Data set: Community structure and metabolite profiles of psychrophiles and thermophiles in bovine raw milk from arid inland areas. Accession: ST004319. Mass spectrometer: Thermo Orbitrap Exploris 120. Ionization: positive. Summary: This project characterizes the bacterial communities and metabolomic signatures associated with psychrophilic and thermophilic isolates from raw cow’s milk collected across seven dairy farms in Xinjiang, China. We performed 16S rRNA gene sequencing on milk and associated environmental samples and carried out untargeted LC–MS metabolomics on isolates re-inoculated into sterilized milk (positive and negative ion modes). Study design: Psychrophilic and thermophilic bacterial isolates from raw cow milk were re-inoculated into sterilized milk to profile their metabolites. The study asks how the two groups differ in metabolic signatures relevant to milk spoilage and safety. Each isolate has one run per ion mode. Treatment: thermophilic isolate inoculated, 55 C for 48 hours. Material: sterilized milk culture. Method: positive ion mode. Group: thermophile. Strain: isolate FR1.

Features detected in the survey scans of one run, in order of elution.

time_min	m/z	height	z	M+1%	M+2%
1.14	213.124	2.0e5	-	-	-
1.14	247.998	2.0e5	-	-	-
1.14	354.177	1.9e5	-	-	-
1.14	246.978	1.8e5	-	-	-
1.14	206.103	1.8e5	-	-	-
1.14	521.337	1.8e5	-	-	-
1.14	204.087	1.7e5	-	-	-
1.14	124.040	1.7e5	-	-	-
1.14	268.105	1.6e5	-	-	-
1.14	334.114	1.6e5	-	-	-
1.14	218.996	1.5e5	-	-	-
1.14	153.041	1.5e5	-	-	-
1.14	333.015	1.5e5	-	-	-
1.14	274.973	1.5e5	-	-	-
1.14	220.119	1.5e5	-	-	-
1.14	152.057	1.5e5	-	-	-
1.14	263.994	1.4e5	-	-	-
1.14	210.134	1.4e5	-	-	-
1.14	160.972	1.4e5	-	-	-
1.14	269.114	1.4e5	-	-	-
1.14	117.103	1.4e5	-	-	-
1.14	203.103	1.3e5	-	-	-
1.14	144.081	1.3e5	-	-	-
1.14	688.802	1.3e5	2	68	-
1.14	385.344	1.3e5	-	-	-
1.14	185.093	1.3e5	-	-	-
1.14	188.092	1.3e5	-	-	-
1.14	226.004	1.2e5	-	-	-
1.14	143.082	1.2e5	-	-	-
1.14	114.055	1.2e5	-	-	-
1.14	275.010	1.2e5	-	-	-
1.14	242.983	1.1e5	-	-	-
1.14	247.986	1.1e5	-	-	-
1.14	156.139	1.1e5	-	-	-
1.14	321.109	1.1e5	-	-	-
1.14	144.066	1.1e5	-	-	-
1.14	163.974	1.1e5	-	-	-
1.14	275.125	1.0e5	-	-	-
1.14	715.762	1.0e5	2	51	-
1.14	229.004	1.0e5	-	-	-
1.14	133.515	4.5e5	-	-	-
1.14	204.124	4.4e5	-	-	-
1.14	147.066	4.1e5	-	-	-
1.14	244.999	2.1e5	-	-	-
1.14	221.983	2.1e5	-	-	-
1.14	225.124	2.1e5	-	-	-
1.14	136.076	2.0e5	-	-	-
1.14	247.130	1.9e5	-	-	-
1.14	290.234	1.8e5	-	-	-
1.14	203.972	1.7e5	-	-	-
1.14	352.125	1.6e5	-	-	-
1.14	203.999	1.4e5	-	-	-
1.14	324.130	1.4e5	-	-	-
1.14	271.130	1.2e5	-	-	-
1.14	679.798	1.1e5	2	65	-
1.14	220.975	1.1e5	-	-	-
1.15	280.105	1.5e5	-	-	-
1.15	111.021	4.8e5	-	-	-
1.15	201.038	1.7e5	-	-	-
1.15	349.161	1.4e5	-	-	-
1.15	241.119	1.4e5	-	-	-
1.15	127.051	1.7e5	-	-	-
1.15	302.197	1.2e5	-	-	-
1.15	559.231	1.0e5	-	-	-
1.16	100.510	4.9e5	-	-	-
1.16	115.964	2.1e5	-	-	-
1.16	100.011	1.2e5	-	-	-
1.17	258.171	1.2e5	-	-	-
1.18	198.053	1.8e5	-	-	-
1.18	226.085	1.7e5	-	-	-
1.18	203.009	1.4e5	-	-	-
1.18	128.951	1.8e5	-	-	-
1.18	153.998	1.5e5	-	-	-
1.19	115.964	2.0e5	-	-	-
1.20	234.134	1.6e5	-	-	-
1.20	370.245	2.1e5	1	20	-
1.21	116.017	4.6e5	-	-	-
1.21	115.964	2.1e5	-	-	-
1.22	111.020	6.2e5	-	-	-
1.22	100.510	4.5e5	-	-	-
1.23	376.234	6.3e5	1	23	4
1.23	232.981	2.2e5	-	-	-
1.25	127.051	1.3e5	-	-	-
1.25	100.510	4.3e5	-	-	-
1.25	257.078	1.5e5	1	12	-
1.25	384.224	1.4e5	1	17	-
1.26	120.081	1.4e5	-	-	-
1.27	240.181	2.7e5	1	11	-
1.27	133.086	1.3e5	-	-	-
1.29	173.129	1.1e5	-	-	-
1.29	120.081	7.5e5	1	10	-
1.29	188.038	1.4e5	-	-	-
1.30	171.993	4.2e5	-	-	-
1.30	156.966	2.5e5	-	-	-
1.30	154.967	1.5e5	-	-	-
1.30	159.965	1.1e5	-	-	-
1.31	130.967	5.9e5	-	-	-
1.31	204.967	1.3e5	-	-	-
1.32	254.161	3.5e5	1	11	-
1.32	130.008	1.8e5	-	-	-
1.32	226.129	1.6e5	-	-	-
1.32	263.022	1.2e5	-	-	-
1.32	163.097	3.1e5	1	7	-
1.32	191.092	2.6e5	1	13	6
1.33	271.130	2.0e5	1	15	-
1.33	102.034	1.2e5	-	-	-
1.33	521.336	3.5e5	1	36	28
1.33	112.018	2.7e5	-	-	-
1.33	276.897	1.1e5	-	-	-
1.34	148.977	5.4e5	1	3	-
1.34	143.040	1.5e5	-	-	-
1.34	154.991	6.9e5	-	-	-
1.34	176.972	6.4e5	-	-	-
1.34	100.510	4.8e5	-	-	-
1.34	125.987	1.7e5	-	-	-
1.35	127.039	1.8e5	-	-	-
1.35	111.020	6.4e5	-	-	-
1.35	220.119	1.2e5	-	-	-
1.36	199.988	3.4e5	-	-	-
1.36	304.203	1.6e5	-	-	-
1.36	265.197	1.1e5	-	-	-
1.36	132.102	2.2e5	-	-	-
1.36	245.064	2.1e5	1	9	-
1.37	100.510	4.4e5	-	-	-
1.37	224.092	2.7e5	1	13	-
1.37	240.109	1.9e5	1	10	-
1.37	187.095	1.6e5	-	-	-
1.38	127.039	1.7e5	-	-	-
1.38	158.003	6.0e5	-	-	-
1.40	100.510	3.9e5	-	-	-
1.43	111.021	5.2e5	-	-	-
1.46	258.171	4.9e5	1	14	-
1.47	127.039	1.6e5	1	9	-
1.49	100.510	3.8e5	-	-	-
1.49	414.271	1.1e5	-	-	-
1.56	127.039	1.8e5	-	-	-
1.57	124.087	1.2e5	-	-	-
1.57	115.964	1.6e5	-	-	-
1.60	127.039	1.7e5	-	-	-
1.61	100.510	3.6e5	-	-	-
1.61	125.987	1.7e5	-	-	-
1.62	261.132	6.6e5	-	-	-
1.62	284.207	3.3e5	-	-	-
1.62	256.176	4.1e5	1	10	-
1.62	133.086	1.0e5	-	-	-
1.65	100.510	3.5e5	-	-	-
1.72	176.014	1.0e5	-	-	-
1.73	100.510	3.3e5	-	-	-
1.73	110.020	7.0e5	-	-	-
1.74	127.039	1.7e5	-	-	-
1.76	235.118	2.1e5	1	11	-
1.76	207.123	1.4e5	1	11	-
1.77	298.187	4.4e5	1	14	-
1.78	100.510	3.4e5	-	-	-
1.79	100.510	3.5e5	-	-	-
1.80	202.181	4.4e5	1	14	-
1.81	127.039	1.6e5	1	10	-
1.82	126.972	1.4e5	-	-	-
1.90	100.510	3.1e5	-	-	-
1.91	127.039	1.7e5	-	-	-
1.93	284.135	3.4e5	-	-	-
1.94	289.090	1.9e5	1	12	-
1.94	267.108	1.5e5	1	14	-
1.95	111.969	1.5e5	-	-	-
1.96	115.964	1.3e5	-	-	-
1.97	127.039	1.6e5	-	-	-
1.98	100.510	3.0e5	-	-	-
1.98	209.139	3.4e5	1	12	-
1.99	139.983	3.4e5	-	-	-
1.99	130.050	1.3e5	-	-	-
1.99	249.158	2.2e5	1	15	-
2.00	128.951	1.0e5	-	-	-
2.01	100.510	3.0e5	-	-	-
2.01	231.121	2.7e5	-	-	-
2.03	346.223	1.2e5	-	-	-
2.04	229.119	1.7e5	-	-	-
2.06	130.967	4.3e5	-	-	-
2.06	111.021	3.6e5	-	-	-
2.06	100.510	3.1e5	-	-	-
2.09	111.969	1.2e5	-	-	-
2.10	127.039	1.7e5	-	-	-
2.13	120.024	1.2e5	-	-	-
2.14	265.197	2.7e5	2	39	-
2.15	115.964	1.3e5	-	-	-
2.15	111.020	3.8e5	-	-	-
2.16	100.510	3.0e5	-	-	-
2.16	162.999	2.5e5	-	-	-
2.20	125.987	1.6e5	-	-	-
2.22	111.969	1.3e5	-	-	-
2.27	111.969	1.3e5	-	-	-
2.28	100.510	2.7e5	-	-	-
2.29	112.018	1.5e5	-	-	-
2.31	111.021	3.3e5	-	-	-
2.34	115.964	1.1e5	-	-	-
2.35	115.964	1.1e5	-	-	-
2.37	100.510	2.7e5	-	-	-
2.40	111.020	3.4e5	-	-	-
2.43	127.039	1.7e5	-	-	-
2.43	115.964	1.2e5	-	-	-
2.44	305.158	5.4e5	1	14	3
2.44	328.234	3.2e5	1	15	-
2.45	100.510	3.0e5	-	-	-
2.45	167.978	1.7e5	-	-	-
2.45	124.087	1.0e5	-	-	-
2.47	192.077	3.1e5	-	-	-
2.49	111.021	3.5e5	-	-	-
2.50	115.964	1.1e5	-	-	-
2.51	100.510	2.6e5	-	-	-
2.56	115.964	1.0e5	-	-	-
2.63	111.969	1.3e5	-	-	-
2.63	115.964	1.1e5	-	-	-
2.63	100.510	2.6e5	-	-	-
2.63	130.050	1.1e5	-	-	-
2.65	115.964	1.2e5	1	9	-
2.65	342.213	3.7e5	-	-	-
2.66	120.024	1.2e5	-	-	-
2.69	127.039	1.7e5	-	-	-
2.71	111.020	3.3e5	-	-	-
2.72	130.008	1.4e5	-	-	-
2.73	100.510	2.5e5	-	-	-
2.74	120.024	1.1e5	-	-	-
2.75	111.020	3.0e5	-	-	-
2.76	115.964	1.1e5	-	-	-
2.78	111.021	3.3e5	-	-	-
2.78	100.510	2.6e5	-	-	-
2.87	100.510	2.5e5	-	-	-
2.90	130.050	1.2e5	-	-	-
2.90	115.964	1.1e5	-	-	-
2.92	333.117	1.5e5	-	-	-
2.93	311.135	1.8e5	1	14	-
2.95	329.165	1.1e5	1	22	-
2.96	124.087	1.1e5	-	-	-
2.97	115.964	1.0e5	-	-	-
2.99	100.510	2.5e5	-	-	-
3.02	112.018	1.3e5	-	-	-
3.05	100.510	2.3e5	-	-	-
3.06	111.020	3.0e5	-	-	-
3.06	124.087	1.1e5	-	-	-
3.09	100.510	2.4e5	-	-	-
3.13	112.018	1.4e5	-	-	-
3.13	124.087	1.2e5	-	-	-
3.15	124.087	1.2e5	-	-	-
3.18	100.510	2.5e5	-	-	-
3.19	130.050	1.2e5	-	-	-
3.20	293.192	7.2e5	1	7	-
3.21	111.021	3.2e5	-	-	-
3.22	293.694	2.5e5	1	5	-
3.22	585.376	2.0e5	-	-	-
3.23	124.087	1.4e5	-	-	-
3.24	130.159	4.0e5	1	9	-
3.27	100.510	2.1e5	-	-	-
3.29	111.021	3.3e5	-	-	-
3.33	202.181	2.5e5	1	14	-
3.33	163.039	1.6e5	1	11	-
3.33	132.102	2.1e5	-	-	-
3.33	768.539	1.9e5	1	53	-
3.34	100.510	2.4e5	-	-	-
3.34	130.008	1.2e5	-	-	-
3.35	502.324	4.4e5	1	25	7
3.35	271.179	3.6e5	2	37	-
3.35	190.994	1.7e5	-	-	-
3.36	127.039	1.7e5	-	-	-
3.36	372.260	5.3e5	1	17	-
3.37	112.018	1.9e5	-	-	-
3.39	316.213	7.1e5	1	16	-
3.40	227.500	2.9e5	3	38	-
3.40	246.171	1.0e5	-	-	-
3.41	144.081	1.1e5	-	-	-
3.42	217.098	7.7e5	1	15	-
3.43	223.155	3.5e5	1	14	-
3.44	314.869	2.8e5	-	-	-
3.44	471.800	1.9e5	2	51	-
3.44	245.137	4.6e5	1	12	-
3.44	328.197	2.1e5	1	15	-
3.45	315.204	3.0e5	-	-	-
3.45	386.240	3.2e5	1	19	-
3.47	502.324	1.1e5	-	-	-
3.48	111.020	4.1e5	-	-	-
3.48	868.556	1.5e5	1	46	16
3.50	111.021	3.9e5	-	-	-
3.50	270.855	2.7e5	3	54	-
3.50	412.768	3.1e5	2	59	-
3.50	405.779	2.0e5	2	53	-
3.50	286.202	1.3e5	-	-	-
3.52	342.177	2.6e5	-	-	-
3.53	355.161	2.5e5	1	16	-
3.53	377.143	2.9e5	1	19	-
3.54	599.392	6.0e5	1	31	8
3.54	241.672	1.1e5	-	-	-
3.55	428.250	3.9e5	1	20	-
3.55	272.187	1.3e5	1	21	-
3.55	111.021	4.2e5	-	-	-
3.55	456.795	3.3e5	2	59	-
3.55	504.350	3.2e5	2	58	-
3.55	433.206	2.1e5	1	17	-
3.56	411.224	1.6e5	1	22	-
3.56	336.903	5.2e5	3	37	-
3.56	297.192	1.2e5	-	-	-
3.57	314.218	1.2e5	-	-	-
3.57	432.282	1.2e5	1	21	-
3.58	352.247	1.2e5	3	38	-
3.58	520.298	1.1e5	1	22	-
3.59	264.187	5.8e5	-	-	-
3.59	312.166	2.0e5	1	15	-
3.59	264.437	1.9e5	-	-	-
3.59	548.877	1.7e5	-	-	-
3.59	295.140	1.3e5	-	-	-
3.60	317.122	3.9e5	1	13	-
3.60	277.933	1.0e5	-	-	-
3.61	416.287	6.6e5	1	20	-
3.61	850.544	5.9e5	1	46	17
3.61	304.865	5.0e5	3	57	-
3.61	295.692	1.3e5	2	35	-
3.61	118.087	7.5e5	-	-	-
3.61	100.510	3.0e5	-	-	-
3.61	366.254	1.9e5	-	-	-
3.61	277.682	1.5e5	-	-	-
3.61	576.873	1.3e5	2	43	-
3.62	111.020	5.1e5	-	-	-
3.62	315.205	1.9e5	2	38	-
3.62	289.191	1.1e5	-	-	-
3.62	436.146	1.0e5	-	-	-
3.63	882.571	2.8e5	1	50	21
3.63	548.376	2.2e5	-	-	-
3.63	275.193	1.4e5	3	51	-
3.63	328.197	1.4e5	-	-	-
3.63	369.908	1.0e5	-	-	-
3.63	128.951	1.0e5	-	-	-
3.63	365.920	2.9e5	-	-	-
3.63	576.371	1.9e5	-	-	-
3.63	298.862	1.5e5	3	62	-
3.63	447.789	1.2e5	-	-	-
3.63	311.171	1.1e5	-	-	-
3.64	288.940	2.4e5	-	-	-
3.64	274.692	4.6e5	-	-	-
3.64	319.541	1.4e5	3	62	-
3.65	384.917	1.3e5	-	-	-
3.66	419.776	4.9e5	2	52	-
3.66	399.593	1.1e5	-	-	-
3.66	118.087	6.7e5	-	-	-
3.66	274.942	2.8e5	-	-	-
3.66	430.266	2.5e5	1	24	-
3.66	124.087	3.8e5	-	-	-
3.66	384.583	1.7e5	-	-	-
3.66	328.696	1.4e5	2	55	-
3.66	322.250	1.2e5	-	-	-
3.67	317.705	4.5e5	2	32	-
3.67	326.218	3.8e5	2	31	-
3.67	372.224	3.8e5	1	17	-
3.67	288.689	3.4e5	-	-	-
3.67	463.802	2.6e5	2	52	-
3.67	299.696	2.3e5	-	-	-
3.67	338.205	1.2e5	3	57	-
3.67	309.537	5.4e5	3	50	-
3.67	399.258	1.6e5	-	-	-
3.68	215.126	2.1e5	-	-	-
3.68	273.172	1.1e5	-	-	-
3.69	455.250	2.0e5	1	29	-
3.69	506.319	1.4e5	1	35	-
3.69	169.077	1.5e5	-	-	-
3.69	477.232	3.7e5	1	27	-
3.70	299.947	1.6e5	-	-	-
3.70	118.087	7.3e5	-	-	-
3.70	223.155	1.8e5	1	20	-
3.70	248.223	1.5e5	-	-	-
3.70	598.384	1.3e5	2	54	-
3.71	328.201	4.3e5	3	55	-
3.71	399.187	3.0e5	1	14	-
3.71	421.169	2.7e5	1	17	-
3.71	374.580	2.5e5	-	-	-
3.71	491.798	1.9e5	2	53	-
3.71	678.429	5.0e5	1	33	8
3.71	281.186	3.0e5	2	35	-
3.72	339.718	6.4e5	2	30	-
3.72	386.203	3.7e5	1	17	-
3.72	322.213	3.6e5	2	29	-
3.72	342.213	3.3e5	-	-	-
3.72	118.087	7.5e5	-	-	-
3.72	348.232	6.6e5	2	33	-
3.72	132.102	2.2e5	-	-	-
3.72	281.437	2.2e5	-	-	-
3.72	325.187	1.2e5	-	-	-
3.72	351.211	1.0e5	-	-	-
3.73	292.444	6.3e5	-	-	-
3.73	460.313	4.8e5	1	24	-
3.73	114.092	2.3e5	-	-	-
3.73	130.159	1.7e5	-	-	-
3.73	374.914	1.4e5	-	-	-
3.73	347.169	1.1e5	-	-	-
3.73	282.192	1.0e5	-	-	-
3.73	583.379	5.7e5	2	61	-
3.73	389.589	3.4e5	3	42	-
3.73	358.245	1.9e5	1	18	-
3.73	486.256	1.2e5	1	25	-
3.73	453.211	1.2e5	-	-	-
3.74	235.091	1.2e5	-	-	-
3.74	111.021	5.2e5	-	-	-
3.75	567.366	5.0e5	1	25	7
3.75	267.181	4.5e5	1	22	-
3.75	284.187	4.1e5	2	35	-
